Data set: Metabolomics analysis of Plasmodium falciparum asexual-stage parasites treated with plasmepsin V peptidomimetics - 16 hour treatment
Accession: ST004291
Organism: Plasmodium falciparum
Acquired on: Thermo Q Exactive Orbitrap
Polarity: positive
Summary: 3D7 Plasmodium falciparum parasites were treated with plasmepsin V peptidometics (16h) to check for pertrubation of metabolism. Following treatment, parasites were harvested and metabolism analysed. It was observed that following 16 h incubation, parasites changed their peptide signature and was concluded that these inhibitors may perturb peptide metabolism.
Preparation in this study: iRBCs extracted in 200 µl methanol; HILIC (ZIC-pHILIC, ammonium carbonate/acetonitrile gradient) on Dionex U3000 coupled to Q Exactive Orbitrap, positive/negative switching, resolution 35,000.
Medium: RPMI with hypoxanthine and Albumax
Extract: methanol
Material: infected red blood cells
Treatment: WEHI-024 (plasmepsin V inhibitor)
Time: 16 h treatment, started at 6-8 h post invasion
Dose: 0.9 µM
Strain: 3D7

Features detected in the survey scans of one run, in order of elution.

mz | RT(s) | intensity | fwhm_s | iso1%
340.203 | 82 | 4.1e4 | 22 | -
874.302 | 84 | 3.7e4 | 9 | -
1116.733 | 85 | 4.7e4 | 21 | -
393.311 | 85 | 4.5e4 | 11 | -
1178.731 | 86 | 7.4e4 | 14 | -
844.773 | 86 | 3.5e4 | 15 | -
1158.718 | 87 | 4.7e4 | 17 | -
227.199 | 88 | 4.5e4 | 15 | -
199.169 | 88 | 4.4e4 | 24 | -
664.347 | 88 | 4.3e4 | 4 | -
969.775 | 88 | 4.2e4 | 7 | -
236.922 | 88 | 3.6e4 | 11 | -
475.873 | 89 | 4.9e4 | 17 | -
916.290 | 89 | 3.6e4 | 11 | -
227.212 | 90 | 3.9e4 | 6 | -
612.835 | 91 | 6.7e4 | 30 | -
128.935 | 92 | 6.4e4 | 9 | -
340.177 | 92 | 5.5e4 | 5 | -
1125.746 | 92 | 4.7e4 | 16 | -
227.130 | 92 | 4.7e4 | 5 | -
340.328 | 92 | 4.4e4 | 7 | -
239.139 | 93 | 5.3e4 | 12 | -
801.310 | 93 | 4.4e4 | 20 | -
453.277 | 94 | 5.0e4 | 51 | -
1096.713 | 94 | 4.0e4 | 8 | -
1053.758 | 94 | 4.0e4 | 4 | -
393.863 | 95 | 6.3e4 | 8 | -
495.882 | 95 | 4.1e4 | 10 | -
1231.711 | 96 | 5.2e4 | 6 | -
227.152 | 96 | 3.9e4 | 9 | -
128.943 | 97 | 5.1e4 | 9 | -
1063.747 | 99 | 7.0e4 | 11 | -
151.096 | 100 | 5.7e4 | 20 | -
128.963 | 101 | 5.4e4 | 29 | -
1200.712 | 101 | 3.9e4 | 14 | -
875.773 | 102 | 4.7e4 | 10 | -
128.939 | 103 | 4.2e4 | 8 | -
381.903 | 104 | 4.4e4 | 14 | 33
706.338 | 104 | 3.8e4 | 7 | -
343.306 | 105 | 6.2e4 | 24 | -
864.785 | 105 | 5.7e4 | 12 | -
581.838 | 105 | 4.7e4 | 7 | -
539.846 | 105 | 4.1e4 | 8 | -
1095.744 | 106 | 4.4e4 | 8 | -
1262.709 | 106 | 3.8e4 | 16 | -
128.943 | 108 | 4.7e4 | 19 | -
340.326 | 108 | 3.6e4 | 9 | -
780.800 | 109 | 6.1e4 | 13 | -
748.329 | 111 | 3.8e4 | 8 | -
207.124 | 112 | 4.0e4 | 23 | -
251.164 | 113 | 8.6e4 | 8 | -
130.966 | 113 | 8.0e4 | 6 | -
517.865 | 113 | 6.2e4 | 7 | -
495.882 | 113 | 5.8e4 | 4 | -
413.288 | 113 | 4.2e4 | 6 | -
163.075 | 113 | 3.9e4 | 14 | -
272.233 | 113 | 3.6e4 | 15 | -
759.320 | 114 | 5.3e4 | 11 | -
435.854 | 114 | 5.0e4 | 6 | -
539.847 | 114 | 4.4e4 | 5 | -
195.065 | 114 | 4.3e4 | 12 | -
1083.752 | 114 | 4.1e4 | 16 | -
791.791 | 114 | 3.5e4 | 12 | -
1158.719 | 115 | 5.9e4 | 13 | -
948.766 | 116 | 5.0e4 | 13 | -
749.795 | 116 | 4.0e4 | 13 | -
1032.753 | 117 | 5.0e4 | 16 | -
218.110 | 117 | 4.8e4 | 17 | -
665.819 | 117 | 3.6e4 | 6 | -
173.080 | 118 | 4.1e4 | 17 | -
958.285 | 118 | 3.9e4 | 13 | -
959.753 | 118 | 3.7e4 | 4 | -
928.754 | 119 | 5.0e4 | 9 | -
874.302 | 119 | 4.6e4 | 18 | -
1273.702 | 119 | 4.1e4 | 6 | -
760.791 | 120 | 5.1e4 | 52 | -
352.754 | 122 | 4.4e4 | 13 | -
885.793 | 122 | 5.2e4 | 21 | -
340.203 | 122 | 3.6e4 | 9 | -
1095.744 | 122 | 3.6e4 | 13 | -
1083.754 | 123 | 5.5e4 | 10 | -
128.970 | 123 | 5.0e4 | 8 | -
227.199 | 123 | 4.4e4 | 5 | -
464.835 | 123 | 4.3e4 | 42 | 34
124.087 | 123 | 3.6e4 | 21 | -
128.962 | 124 | 6.1e4 | 39 | -
453.410 | 124 | 4.9e4 | 6 | -
539.846 | 126 | 4.4e4 | 11 | -
623.828 | 126 | 4.1e4 | 27 | -
506.873 | 128 | 6.8e4 | 19 | -
177.091 | 128 | 5.3e4 | 41 | -
340.179 | 128 | 4.2e4 | 8 | -
212.033 | 128 | 3.6e4 | 10 | -
675.338 | 129 | 3.7e4 | 5 | -
495.883 | 130 | 6.0e4 | 9 | -
717.329 | 130 | 5.5e4 | 13 | -
128.965 | 130 | 4.1e4 | 5 | -
698.543 | 130 | 4.1e4 | 11 | -
132.965 | 130 | 3.8e4 | 6 | -
1088.077 | 131 | 4.4e4 | 5 | -
241.154 | 132 | 3.9e4 | 8 | -
874.301 | 133 | 4.8e4 | 11 | -
1011.266 | 133 | 4.4e4 | 12 | -
664.347 | 134 | 5.0e4 | 7 | -
444.874 | 135 | 3.8e4 | 6 | -
833.782 | 136 | 5.3e4 | 6 | -
927.285 | 136 | 4.7e4 | 9 | -
844.773 | 137 | 3.7e4 | 8 | -
1001.748 | 138 | 4.3e4 | 3 | -
128.937 | 141 | 4.9e4 | 12 | -
1242.702 | 141 | 4.5e4 | 16 | -
340.190 | 141 | 4.3e4 | 19 | -
128.972 | 141 | 4.2e4 | 12 | -
329.005 | 141 | 4.2e4 | 24 | -
696.818 | 145 | 5.9e4 | 9 | -
130.966 | 145 | 1.0e5 | 5 | -
185.042 | 145 | 4.7e4 | 23 | -
495.882 | 145 | 4.4e4 | 5 | -
163.075 | 145 | 4.2e4 | 4 | -
1209.725 | 145 | 4.0e4 | 8 | -
700.624 | 145 | 3.6e4 | 9 | -
362.742 | 146 | 1.1e5 | 34 | 26
373.232 | 146 | 7.4e4 | 8 | -
199.169 | 146 | 4.7e4 | 6 | -
317.172 | 146 | 3.9e4 | 7 | -
453.277 | 148 | 4.7e4 | 9 | -
227.151 | 148 | 4.1e4 | 7 | -
340.302 | 150 | 5.6e4 | 30 | -
128.937 | 151 | 4.7e4 | 5 | -
128.963 | 151 | 4.7e4 | 38 | -
790.319 | 152 | 4.5e4 | 11 | -
1200.713 | 152 | 3.7e4 | 13 | -
948.765 | 153 | 5.5e4 | 7 | -
1116.732 | 153 | 4.6e4 | 15 | -
128.971 | 154 | 5.5e4 | 6 | -
633.347 | 154 | 3.5e4 | 12 | -
348.772 | 155 | 4.3e4 | 5 | -
706.338 | 155 | 4.1e4 | 12 | -
393.863 | 156 | 7.0e4 | 22 | -
466.842 | 156 | 6.2e4 | 28 | -
623.829 | 156 | 4.2e4 | 6 | -
227.151 | 156 | 3.7e4 | 8 | -
1053.256 | 156 | 3.6e4 | 24 | -
633.849 | 160 | 5.8e4 | 58 | -
864.784 | 160 | 4.9e4 | 18 | -
1147.729 | 161 | 4.5e4 | 22 | -
717.329 | 161 | 3.9e4 | 11 | -
948.766 | 162 | 4.9e4 | 16 | -
664.347 | 162 | 4.1e4 | 9 | -
169.949 | 163 | 4.3e4 | 38 | -
844.773 | 164 | 4.3e4 | 17 | -
128.970 | 164 | 3.8e4 | 6 | -
1041.767 | 166 | 8.0e4 | 14 | -
528.853 | 167 | 4.8e4 | 8 | -
1032.751 | 167 | 4.8e4 | 7 | -
927.783 | 167 | 4.0e4 | 6 | -
452.359 | 167 | 3.7e4 | 34 | -
435.854 | 168 | 4.7e4 | 11 | -
832.311 | 168 | 4.6e4 | 26 | -
128.936 | 169 | 4.3e4 | 10 | -
1011.264 | 169 | 4.2e4 | 11 | -
665.819 | 169 | 4.1e4 | 18 | -
128.966 | 169 | 3.5e4 | 13 | -
782.774 | 170 | 4.2e4 | 8 | -
195.065 | 170 | 3.9e4 | 8 | -
549.868 | 171 | 4.6e4 | 42 | -
363.243 | 171 | 4.0e4 | 7 | -
885.293 | 172 | 6.0e4 | 7 | -
1231.708 | 172 | 4.0e4 | 19 | -
592.830 | 173 | 9.3e4 | 62 | -
644.339 | 174 | 3.5e4 | 6 | -
393.863 | 176 | 1.1e5 | 24 | -
864.784 | 176 | 5.8e4 | 17 | -
475.873 | 176 | 4.1e4 | 40 | -
748.328 | 177 | 3.6e4 | 22 | 96
759.319 | 178 | 5.9e4 | 15 | -
790.320 | 179 | 4.3e4 | 12 | -
1083.754 | 180 | 5.7e4 | 15 | -
1125.748 | 180 | 5.2e4 | 6 | -
185.042 | 180 | 4.4e4 | 7 | -
453.449 | 180 | 4.1e4 | 5 | -
537.874 | 181 | 1.0e5 | 29 | -
130.159 | 181 | 6.1e4 | 12 | -
341.885 | 181 | 4.9e4 | 35 | -
1012.738 | 181 | 4.0e4 | 11 | -
227.130 | 183 | 3.6e4 | 11 | -
764.736 | 184 | 4.2e4 | 8 | -
236.922 | 184 | 4.0e4 | 40 | -
527.886 | 185 | 6.7e4 | 32 | -
128.970 | 185 | 6.2e4 | 13 | -
928.756 | 185 | 4.7e4 | 22 | -
128.934 | 185 | 4.7e4 | 4 | -
128.945 | 185 | 4.5e4 | 9 | -
592.798 | 186 | 7.7e4 | 36 | -
844.773 | 186 | 5.6e4 | 6 | -
1262.710 | 186 | 4.9e4 | 21 | -
128.962 | 187 | 5.0e4 | 32 | -
675.337 | 187 | 4.7e4 | 11 | -
227.151 | 187 | 4.7e4 | 27 | -
195.065 | 187 | 4.5e4 | 16 | -
